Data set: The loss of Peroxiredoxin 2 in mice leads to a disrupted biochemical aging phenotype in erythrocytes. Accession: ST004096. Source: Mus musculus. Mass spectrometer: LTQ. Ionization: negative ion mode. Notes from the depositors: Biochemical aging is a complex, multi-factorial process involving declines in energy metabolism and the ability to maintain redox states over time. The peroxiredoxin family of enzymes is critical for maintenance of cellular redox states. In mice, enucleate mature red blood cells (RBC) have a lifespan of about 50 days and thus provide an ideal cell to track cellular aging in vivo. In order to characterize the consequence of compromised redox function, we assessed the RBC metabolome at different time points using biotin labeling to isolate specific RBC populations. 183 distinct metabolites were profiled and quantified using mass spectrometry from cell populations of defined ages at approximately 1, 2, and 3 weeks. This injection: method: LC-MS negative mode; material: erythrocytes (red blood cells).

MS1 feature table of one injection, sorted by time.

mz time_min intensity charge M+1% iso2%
308.6 6.43 1.8e3 - - -
445.8 6.43 1.6e3 - - -
348.5 6.43 1.6e3 - - -
412.1 6.43 1.5e3 - - -
360.3 6.43 1.5e3 - - -
650.5 6.43 1.4e3 - - -
400.1 6.43 1.4e3 - - -
335.5 6.43 1.3e3 - - -
408.7 6.43 1.3e3 - - -
422.4 6.43 1.3e3 - - -
262.2 6.43 1.3e3 - - -
264.4 6.43 1.3e3 - - -
512.0 6.43 1.2e3 - - -
307.2 6.43 1.1e3 - - -
687.5 6.43 1.1e3 - - -
128.2 6.44 4.0e3 - - -
193.1 6.44 3.8e3 - - -
293.2 6.44 2.6e3 - - -
339.3 6.44 2.4e3 - - -
328.7 6.44 2.4e3 - - -
324.5 6.44 1.3e3 - - -
228.3 6.45 7.6e3 - - -
273.1 6.45 2.7e3 - - -
380.1 6.45 2.5e3 - - -
302.5 6.45 2.1e3 - - -
238.2 6.45 2.0e3 - - -
499.5 6.45 1.7e3 - - -
381.4 6.45 1.6e3 - - -
324.0 6.45 1.3e3 - - -
402.8 6.45 1.3e3 - - -
343.8 6.45 1.3e3 - - -
374.3 6.45 1.1e3 - - -
515.7 6.45 1.0e3 - - -
134.2 6.45 1.3e4 - - -
130.2 6.45 6.5e3 - - -
220.2 6.45 3.3e3 - - -
502.2 6.45 2.7e3 - - -
523.9 6.45 2.5e3 - - -
321.5 6.45 1.9e3 - - -
411.4 6.45 1.7e3 - - -
